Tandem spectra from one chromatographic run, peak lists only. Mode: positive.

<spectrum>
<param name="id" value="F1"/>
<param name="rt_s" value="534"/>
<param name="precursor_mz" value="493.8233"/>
<mz>93.0305 179.1009 181.1718 241.2075 249.0120 250.1591 256.1717 273.1516 310.1701 311.1987 317.7064 324.2025 359.8064 366.2099 372.8064 385.7576 393.3280 428.7798 429.8163 449.0045 457.2182 468.7568 471.3015 479.8387 483.2453 483.3090 491.3462 493.8217</mz>
<relInt>5 6 5 4 4 17 6 6 5 5 5 10 5 5 6 5 5 5 7 7 5 5 5 7 10 6 5 100</relInt>
</spectrum>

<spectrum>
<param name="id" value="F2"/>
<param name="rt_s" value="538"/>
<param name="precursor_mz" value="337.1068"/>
<mz>80.9380 87.0709 111.1223 118.9900 135.0140 164.9914 168.1004 170.9644 185.0076 230.9098 233.9151 275.2077 277.2070 284.0621 299.1515 303.1716 304.1927 305.2156 315.1087 317.1759 319.7555 333.1320 333.2032 335.1582 335.2080 335.2867 335.3096 337.1072</mz>
<relInt>5 5 8 5 5 6 5 5 4 7 7 8 6 8 5 8 5 7 8 5 6 6 6 18 5 5 6 100</relInt>
</spectrum>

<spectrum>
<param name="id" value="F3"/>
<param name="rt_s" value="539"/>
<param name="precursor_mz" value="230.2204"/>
<mz>85.1056 89.0581 95.0841 97.0657 103.0736 109.1000 110.9911 129.0770 131.0496 140.0567 155.0605 155.0874 159.0439 167.0456 175.0410 176.0432 185.0617 186.0636 187.0766 189.0532 193.9509 208.0603 209.0646 211.0746 213.0573 214.0634 227.2595 230.2184</mz>
<relInt>22 14 19 16 31 18 13 13 33 13 13 18 16 17 100 22 26 16 20 18 14 14 14 33 41 35 14 24</relInt>
</spectrum>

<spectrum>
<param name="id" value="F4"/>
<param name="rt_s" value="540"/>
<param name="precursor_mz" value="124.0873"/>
<mz>84.9595 102.9695 124.0888</mz>
<relInt>7 5 100</relInt>
</spectrum>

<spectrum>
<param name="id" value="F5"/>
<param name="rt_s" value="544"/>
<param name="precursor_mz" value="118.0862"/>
<mz>96.9395 118.0877</mz>
<relInt>13 100</relInt>
</spectrum>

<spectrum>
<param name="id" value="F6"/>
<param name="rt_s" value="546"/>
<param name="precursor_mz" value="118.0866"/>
<mz>96.9964 118.0871</mz>
<relInt>5 100</relInt>
</spectrum>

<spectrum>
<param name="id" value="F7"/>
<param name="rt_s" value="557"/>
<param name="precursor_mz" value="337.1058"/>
<mz>143.9971 169.1007 204.8709 218.9244 224.0146 245.1268 263.0250 272.8902 274.9380 294.9196 308.8792 321.3119 322.0928 324.9987 329.8822 332.8446 335.3192 337.1064</mz>
<relInt>10 13 12 8 8 8 10 12 7 8 5 7 7 6 8 10 7 100</relInt>
</spectrum>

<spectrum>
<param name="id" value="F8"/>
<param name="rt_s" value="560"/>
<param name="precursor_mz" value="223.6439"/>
<mz>81.0695 97.0998 98.9326 104.9916 130.9860 131.0041 140.0998 149.0146 161.9431 163.0859 167.0235 177.9461 181.1321 183.1132 184.9889 191.1218 194.1260 195.0605 200.9677 203.1349 206.7703 207.8362 210.0715 212.1359 217.9762</mz>
<relInt>11 7 11 13 8 19 13 24 6 7 11 9 10 11 8 9 11 12 6 25 11 5 14 100 8</relInt>
</spectrum>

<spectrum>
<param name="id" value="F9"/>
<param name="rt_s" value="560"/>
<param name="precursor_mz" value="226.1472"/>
<mz>85.1003 98.9784 101.9491 112.0311 130.0565 131.0034 142.0778 147.0448 149.0130 151.0125 155.1796 160.9879 167.0222 171.0453 172.0317 175.0489 177.9445 179.9747 180.0036 185.0324 194.1293 203.0643 203.1299 203.7995 204.0249 212.1358 213.1400 214.1276</mz>
<relInt>10 7 6 9 6 19 6 6 74 7 5 7 43 5 5 8 7 5 6 8 22 7 36 6 10 100 5 8</relInt>
</spectrum>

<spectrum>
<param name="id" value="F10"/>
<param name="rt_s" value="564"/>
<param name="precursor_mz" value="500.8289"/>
<mz>227.1331 249.1388 261.1618 264.1616 281.1958 297.6980 312.1587 317.2068 318.1731 322.7048 330.1663 331.2131 340.2267 345.2391 345.7122 350.7273 373.7476 378.7363 430.2841 430.7947 435.2826 435.9294 458.7747 486.8257 487.3320 491.8285 496.1705 500.8313</mz>
<relInt>1 1 1 1 1 3 1 5 1 1 1 1 1 1 1 1 5 1 3 3 1 1 1 3 3 3 1 100</relInt>
</spectrum>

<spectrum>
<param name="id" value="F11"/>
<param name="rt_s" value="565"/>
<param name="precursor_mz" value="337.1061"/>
<mz>98.9721 155.0081 162.9071 192.8879 195.0392 208.0538 220.1675 248.1709 261.1054 265.1282 272.8870 272.9112 299.8980 306.1099 308.9153 310.0772 310.8268 311.8809 312.9874 313.9235 317.2785 317.8722 320.8760 321.1855 324.1913 331.1795 335.1794 337.1074</mz>
<relInt>10 13 9 10 25 14 8 9 6 11 7 12 14 16 12 12 12 11 9 8 11 9 17 9 8 10 8 100</relInt>
</spectrum>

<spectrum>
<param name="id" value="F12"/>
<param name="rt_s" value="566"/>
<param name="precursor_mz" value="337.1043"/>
<mz>95.0863 149.0125 155.9836 160.0320 177.0559 179.0376 183.0758 208.7833 216.9769 222.9600 232.0305 248.8229 278.9020 279.1580 290.7008 299.1025 300.8962 304.9784 306.9070 308.1789 308.9212 311.9500 313.1820 326.9191 330.9367 333.1117 335.1744 337.1031</mz>
<relInt>9 12 12 10 20 14 13 19 9 10 11 9 9 7 10 11 12 7 18 15 18 9 11 10 10 9 12 100</relInt>
</spectrum>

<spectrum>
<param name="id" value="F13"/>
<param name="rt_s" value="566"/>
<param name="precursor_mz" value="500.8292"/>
<mz>177.0599 192.1640 209.0557 249.1455 297.6969 317.2026 322.7059 328.1637 328.7318 344.2110 374.2473 375.2012 378.7421 383.2798 436.0995 439.9188 450.0317 458.3197 470.8340 473.5151 479.2293 480.4076 480.6559 488.8290 491.8148 493.3422 498.3118 500.8308</mz>
<relInt>1 1 1 1 2 2 2 2 1 2 3 1 2 1 1 1 2 3 2 1 1 1 1 1 1 2 2 100</relInt>
</spectrum>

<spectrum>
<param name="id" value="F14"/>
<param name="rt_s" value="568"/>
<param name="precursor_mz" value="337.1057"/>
<mz>123.0447 155.1056 210.1084 216.9536 219.9372 254.8782 270.9250 279.9138 281.0862 284.0597 292.0327 292.8983 294.8699 302.9842 303.0336 308.8863 308.9081 311.0935 313.1626 315.8844 317.1631 322.1372 330.9315 335.1497 335.2797 337.1052</mz>
<relInt>12 9 12 14 12 10 14 9 6 8 13 15 9 10 10 9 11 17 11 5 10 16 9 9 9 100</relInt>
</spectrum>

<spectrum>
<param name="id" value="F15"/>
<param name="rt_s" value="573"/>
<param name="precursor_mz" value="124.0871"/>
<mz>121.9568 124.0887</mz>
<relInt>4 100</relInt>
</spectrum>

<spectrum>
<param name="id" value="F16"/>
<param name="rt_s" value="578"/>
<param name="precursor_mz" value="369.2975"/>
<mz>190.1397 194.9428 210.0000 221.8651 229.1227 230.1080 230.9259 240.9684 240.9898 257.0054 260.0970 263.9236 265.1158 280.0130 290.8302 309.3033 333.8849 335.9380 338.8785 340.2133 341.2128 346.1117 349.3555 360.8621 362.9245 367.0010 369.2968</mz>
<relInt>3 7 6 6 8 9 5 7 4 7 4 8 3 8 3 6 5 6 14 5 5 10 5 5 6 4 100</relInt>
</spectrum>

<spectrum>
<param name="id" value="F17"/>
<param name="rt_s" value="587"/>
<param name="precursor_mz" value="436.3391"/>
<mz>90.9790 95.0093 154.1119 181.1714 238.9537 261.8875 292.9077 321.9207 330.4037 337.2056 338.8920 355.4001 356.3502 358.8805 366.0276 366.7101 368.3983 372.3136 372.8341 386.3388 389.9350 398.8420 403.3095 408.8106 411.2632 422.7058 425.4126 436.3454</mz>
<relInt>7 5 7 8 8 5 12 10 8 6 7 11 9 7 8 8 7 9 7 7 7 7 7 9 6 6 6 100</relInt>
</spectrum>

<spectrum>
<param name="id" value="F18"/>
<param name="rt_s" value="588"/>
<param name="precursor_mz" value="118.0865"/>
<mz>76.9249 118.0860</mz>
<relInt>8 100</relInt>
</spectrum>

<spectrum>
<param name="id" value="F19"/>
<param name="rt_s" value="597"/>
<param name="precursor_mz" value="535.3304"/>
<mz>81.9287 113.1328 172.0144 181.0907 182.0986 183.1069 184.1068 196.1130 197.1167 207.0997 210.1312 215.1349 252.0388 252.1749 252.3014 253.1777 254.1893 305.2508 345.2312 351.1903 365.2039 429.3709 447.2664 447.8697 469.8316 471.2816 520.0302 535.3314</mz>
<relInt>3 3 2 10 7 4 3 20 6 2 4 2 2 100 2 26 3 2 2 2 2 3 3 2 2 2 3 9</relInt>
</spectrum>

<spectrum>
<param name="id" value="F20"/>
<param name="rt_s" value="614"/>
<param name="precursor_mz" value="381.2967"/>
<mz>89.0603 97.1002 228.9618 231.0579 240.1526 254.1659 279.0865 280.8599 283.1187 284.8895 310.8418 310.9133 313.1378 320.8095 328.8538 331.1956 332.9935 335.8062 338.8895 350.3430 355.2574 356.8544 365.8601 368.1085 378.7924 379.2863 379.7838 381.2954</mz>
<relInt>7 9 9 6 10 7 10 7 8 7 6 10 10 10 7 6 13 6 13 9 6 8 10 10 9 8 8 100</relInt>
</spectrum>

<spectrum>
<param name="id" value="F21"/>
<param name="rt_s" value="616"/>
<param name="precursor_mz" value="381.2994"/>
<mz>124.0897 140.9878 167.0255 181.0546 187.0365 190.0137 197.0517 199.0012 201.0607 239.0935 242.8497 245.0691 266.1765 310.0279 313.1490 314.0551 330.8784 338.3352 339.1770 339.2110 340.1934 340.2588 357.1965 361.2299 363.0300 377.2266 378.8012 381.2950</mz>
<relInt>11 15 15 13 9 20 13 9 11 13 9 8 15 13 13 12 12 12 16 13 11 13 27 10 9 9 14 100</relInt>
</spectrum>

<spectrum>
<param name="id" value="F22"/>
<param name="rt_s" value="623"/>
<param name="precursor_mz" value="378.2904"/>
<mz>95.0837 111.1207 112.0296 121.0346 149.0119 223.0533 241.0594 245.1614 259.0965 267.2708 268.2769 285.2813 303.2879 323.2295 335.9263 336.6714 341.2399 341.3060 342.2410 342.3096 359.2463 359.3134 360.2531 360.3164 361.3181 372.7239 376.0869 378.2888</mz>
<relInt>4 3 7 5 5 7 3 7 2 15 3 4 2 4 2 3 12 23 3 5 24 20 7 2 3 2 2 100</relInt>
</spectrum>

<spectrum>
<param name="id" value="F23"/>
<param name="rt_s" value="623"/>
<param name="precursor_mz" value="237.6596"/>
<mz>81.0697 85.0905 95.0905 97.0982 109.1035 131.0038 149.0141 167.0232 168.0328 172.0217 181.0404 190.0404 210.9197 213.9228 217.1002 217.1454 220.0054 220.8165 226.1487 233.9467</mz>
<relInt>5 7 15 8 9 32 59 45 8 7 5 8 7 11 11 100 6 8 68 9</relInt>
</spectrum>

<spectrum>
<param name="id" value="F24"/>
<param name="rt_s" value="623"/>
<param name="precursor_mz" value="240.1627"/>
<mz>85.0997 86.9754 95.0865 98.9756 109.1010 112.9855 123.1149 131.0035 139.9818 149.0121 151.0172 152.9941 167.0233 174.9047 199.1371 208.1442 213.1327 215.1558 217.1076 217.1477 217.2451 218.1523 219.0818 219.1494 226.0794 226.1518 228.1476 229.1670</mz>
<relInt>15 4 18 8 15 4 11 29 5 58 4 4 46 8 5 16 6 5 4 92 6 5 5 7 6 100 5 5</relInt>
</spectrum>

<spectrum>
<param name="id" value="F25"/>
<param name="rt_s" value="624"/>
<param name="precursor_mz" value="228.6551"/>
<mz>125.1309 131.0010 131.0506 147.0426 152.0589 158.0692 159.0405 163.9515 167.0252 167.9589 172.0463 175.0418 181.9515 181.9765 183.0841 185.0900 187.0758 189.0512 201.0534 201.0947 204.9887 211.0742 213.0572 214.0648 217.1440 223.1483 226.1469 227.0733</mz>
<relInt>25 64 42 34 39 29 57 36 47 22 30 66 39 35 46 26 65 34 28 20 37 49 100 33 29 30 77 28</relInt>
</spectrum>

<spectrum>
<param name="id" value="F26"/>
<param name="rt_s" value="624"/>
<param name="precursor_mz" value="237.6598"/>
<mz>74.9759 81.0731 86.1081 109.0976 112.9923 119.0001 123.1170 130.9783 131.0018 149.0128 167.0241 168.0267 169.1967 199.1334 208.1360 209.1823 217.0873 217.1473 226.1529 228.8964</mz>
<relInt>5 8 5 10 3 5 4 4 16 34 21 6 7 7 5 4 4 58 100 3</relInt>
</spectrum>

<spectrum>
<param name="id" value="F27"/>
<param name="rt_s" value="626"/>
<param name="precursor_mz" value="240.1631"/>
<mz>81.0716 95.0844 102.9646 109.1029 110.9959 112.9929 130.9756 131.0009 149.0130 153.0087 156.8886 159.9629 167.0230 179.1810 195.0525 208.0684 208.1263 210.9247 214.1275 217.1434 226.1525 226.2505 229.1813 233.9335 233.9584 234.9358 237.1596 240.1617</mz>
<relInt>14 9 12 9 9 9 10 58 57 9 17 9 45 9 14 15 11 14 10 100 70 11 9 9 11 11 9 14</relInt>
</spectrum>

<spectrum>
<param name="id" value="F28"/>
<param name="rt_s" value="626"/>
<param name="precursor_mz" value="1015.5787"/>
<mz>345.2767 378.8027 550.9487 602.7894 632.1968 635.1071 635.2894 642.5321 654.2664 657.2694 658.2762 658.9380 659.2672 660.2652 799.4106 833.4227</mz>
<relInt>2 4 2 2 2 2 3 2 2 100 40 2 12 2 2 2</relInt>
</spectrum>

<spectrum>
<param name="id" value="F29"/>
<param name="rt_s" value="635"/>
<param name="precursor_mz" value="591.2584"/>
<mz>128.1513 230.9334 330.0556 352.7632 375.1465 386.8886 390.6989 415.1510 430.2258 457.0743 459.2304 470.2151 470.9630 475.2072 485.2361 486.2524 499.2469 501.2234 522.9771 531.2375 532.2354 547.2393 559.2205 559.4037 588.3327 588.8278 589.3989 591.2584</mz>
<relInt>6 6 6 6 5 6 10 6 8 7 7 7 6 12 8 6 7 9 7 13 6 6 6 6 6 6 6 100</relInt>
</spectrum>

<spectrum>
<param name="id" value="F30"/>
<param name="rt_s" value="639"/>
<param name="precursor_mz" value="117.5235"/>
<mz>105.0225 115.9573</mz>
<relInt>100 63</relInt>
</spectrum>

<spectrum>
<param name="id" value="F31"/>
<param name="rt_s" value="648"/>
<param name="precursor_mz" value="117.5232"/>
<mz>74.9338 75.9269 93.9564</mz>
<relInt>100 64 64</relInt>
</spectrum>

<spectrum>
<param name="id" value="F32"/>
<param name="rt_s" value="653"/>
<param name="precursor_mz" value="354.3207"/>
<mz>77.0088 83.0836 99.1145 111.0611 111.1163 131.0896 132.0866 147.0836 222.8568 242.1546 254.2112 257.0500 300.0368 319.3596 320.8582 321.1951 331.3068 332.3044 333.3027 346.8395 349.3075 350.3114 352.1883 354.3198</mz>
<relInt>27 12 7 12 8 13 9 18 6 9 6 9 14 14 8 11 35 8 11 10 19 10 13 100</relInt>
</spectrum>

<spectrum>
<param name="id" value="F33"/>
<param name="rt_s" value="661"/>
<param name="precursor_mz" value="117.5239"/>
<mz>74.9352 75.9357 115.9648</mz>
<relInt>68 100 94</relInt>
</spectrum>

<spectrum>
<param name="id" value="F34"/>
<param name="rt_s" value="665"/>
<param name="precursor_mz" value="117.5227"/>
<mz>74.9362 76.9322 104.9387</mz>
<relInt>100 52 52</relInt>
</spectrum>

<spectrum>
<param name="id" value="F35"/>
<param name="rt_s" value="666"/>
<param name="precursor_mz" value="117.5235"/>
<mz>76.9324 92.9460</mz>
<relInt>100 67</relInt>
</spectrum>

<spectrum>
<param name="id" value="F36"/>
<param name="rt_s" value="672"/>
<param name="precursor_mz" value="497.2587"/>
<mz>79.0548 91.0402 93.0431 97.0193 115.0372 121.1037 127.0426 166.9964 174.9897 182.9979 199.0048 203.0023 223.1398 225.0449 229.0362 245.0479 279.0829 332.1500 335.1560 335.2534 336.1528 337.1455 341.1480 353.2742 387.2373 395.1782 495.2585 497.2593</mz>
<relInt>18 17 20 16 14 20 19 15 14 21 22 26 21 45 18 34 26 63 100 25 51 40 15 16 16 20 15 24</relInt>
</spectrum>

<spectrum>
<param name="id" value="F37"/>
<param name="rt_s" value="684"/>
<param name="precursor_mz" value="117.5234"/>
<mz>76.9338 115.9646</mz>
<relInt>100 100</relInt>
</spectrum>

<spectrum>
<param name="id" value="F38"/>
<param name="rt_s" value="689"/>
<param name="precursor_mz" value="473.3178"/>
<mz>140.0633 141.9615 147.1144 157.1039 166.0976 173.0358 246.1137 249.0694 250.0630 281.1605 305.1353 348.8098 361.1932 362.1988 377.1264 385.7410 388.6927 392.8414 402.7536 404.8268 408.8246 411.8246 417.2534 418.2504 420.2741 424.7068 441.3426 473.3247</mz>
<relInt>11 8 12 10 13 8 8 37 7 8 10 11 100 15 7 11 7 8 7 15 9 7 41 25 9 8 10 75</relInt>
</spectrum>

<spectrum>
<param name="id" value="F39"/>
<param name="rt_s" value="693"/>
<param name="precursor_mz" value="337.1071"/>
<mz>97.1084 138.0505 149.1310 164.9039 169.8822 183.0370 183.0923 254.8676 267.9118 268.2654 282.8419 288.8661 293.8655 300.8034 306.8636 308.8672 310.0781 310.8599 313.8675 324.8719 335.1124 337.1055</mz>
<relInt>13 9 9 9 6 9 10 13 7 11 8 13 11 8 7 9 8 16 6 7 17 100</relInt>
</spectrum>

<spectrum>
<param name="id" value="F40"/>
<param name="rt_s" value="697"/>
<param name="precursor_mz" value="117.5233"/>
<mz>76.9310</mz>
<relInt>100</relInt>
</spectrum>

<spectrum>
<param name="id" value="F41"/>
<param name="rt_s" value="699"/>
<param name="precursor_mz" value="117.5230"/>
<mz>116.9727 117.0730 117.9667 117.9811 118.0195</mz>
<relInt>100 27 22 40 27</relInt>
</spectrum>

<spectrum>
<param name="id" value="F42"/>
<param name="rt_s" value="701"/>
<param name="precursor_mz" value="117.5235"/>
<mz>116.9694 117.0999 117.9614 117.9886</mz>
<relInt>100 20 44 25</relInt>
</spectrum>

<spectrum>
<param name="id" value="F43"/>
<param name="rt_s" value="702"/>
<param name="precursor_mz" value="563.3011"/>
<mz>184.8902 283.2768 310.3124 311.3147 328.9646 405.2007 419.2234 433.2121 434.2427 435.2546 447.2224 448.2223 461.2350 462.2296 472.7094 482.8015 492.7249 498.8306 508.1541 520.2729 533.2474 534.2623 535.2649 535.3143 536.2822 560.3025 560.8227 563.2990</mz>
<relInt>3 4 6 3 4 5 3 5 6 8 16 3 12 3 3 3 3 3 3 3 4 4 6 4 3 3 4 100</relInt>
</spectrum>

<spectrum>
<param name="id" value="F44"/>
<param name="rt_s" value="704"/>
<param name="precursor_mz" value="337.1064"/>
<mz>80.9497 128.1431 155.0123 177.0543 237.2289 280.8475 289.8526 290.8523 292.8485 303.8798 312.8772 316.0872 335.1943 337.1091</mz>
<relInt>29 27 17 21 28 24 10 17 25 26 12 29 19 100</relInt>
</spectrum>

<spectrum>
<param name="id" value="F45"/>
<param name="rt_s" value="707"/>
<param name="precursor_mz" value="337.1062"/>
<mz>81.0702 83.0487 156.9910 162.9102 184.8890 184.9659 202.8726 206.9445 217.8766 227.0511 270.8551 272.8448 288.8811 291.8839 298.8448 310.8593 311.7877 312.8795 328.3015 330.8815 337.1030</mz>
<relInt>15 8 16 13 17 12 10 9 16 12 9 20 10 16 12 18 9 16 11 9 100</relInt>
</spectrum>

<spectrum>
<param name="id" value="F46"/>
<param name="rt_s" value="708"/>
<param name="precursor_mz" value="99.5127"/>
<mz>88.5024 97.0092 99.5094</mz>
<relInt>20 100 46</relInt>
</spectrum>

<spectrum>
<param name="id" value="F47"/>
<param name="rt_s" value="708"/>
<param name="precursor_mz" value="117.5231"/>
<mz>76.9287 94.9448</mz>
<relInt>27 100</relInt>
</spectrum>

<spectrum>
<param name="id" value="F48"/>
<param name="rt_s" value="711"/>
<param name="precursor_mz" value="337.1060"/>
<mz>184.0746 184.8932 208.8788 209.0271 220.1329 230.9361 232.8863 255.1350 255.8728 267.2682 278.1138 292.2896 308.9029 309.8748 310.8577 317.2216 321.3145 324.2805 329.8567 335.3053 337.1063</mz>
<relInt>12 7 5 6 7 6 7 7 4 4 4 6 9 4 7 4 7 8 5 9 100</relInt>
</spectrum>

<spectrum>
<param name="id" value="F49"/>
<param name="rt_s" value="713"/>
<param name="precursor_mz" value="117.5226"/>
<mz>76.9332 93.9451 112.9521 115.9632</mz>
<relInt>50 100 68 75</relInt>
</spectrum>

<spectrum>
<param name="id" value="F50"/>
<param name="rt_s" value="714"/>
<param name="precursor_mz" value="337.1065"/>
<mz>80.9491 83.0212 86.0416 123.0413 162.8971 190.9050 220.8817 272.0376 279.1919 288.8558 289.8744 298.8829 312.8449 317.2290</mz>
<relInt>69 64 81 97 44 44 47 61 100 39 64 58 47 78</relInt>
</spectrum>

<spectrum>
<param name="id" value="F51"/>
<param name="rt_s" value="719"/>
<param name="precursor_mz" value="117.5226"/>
<mz>75.9319 76.9298 96.0092</mz>
<relInt>49 58 100</relInt>
</spectrum>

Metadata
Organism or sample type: Citrus sinensis
Mass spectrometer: maXis 4G
Preparation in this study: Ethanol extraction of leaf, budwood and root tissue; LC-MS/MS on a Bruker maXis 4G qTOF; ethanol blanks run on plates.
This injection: genotype: rootstock Swingle; extract: ethanol; strain: Hamlin scion; setting: orchard grove; disease rating: 3.5; material: Budwood
Study: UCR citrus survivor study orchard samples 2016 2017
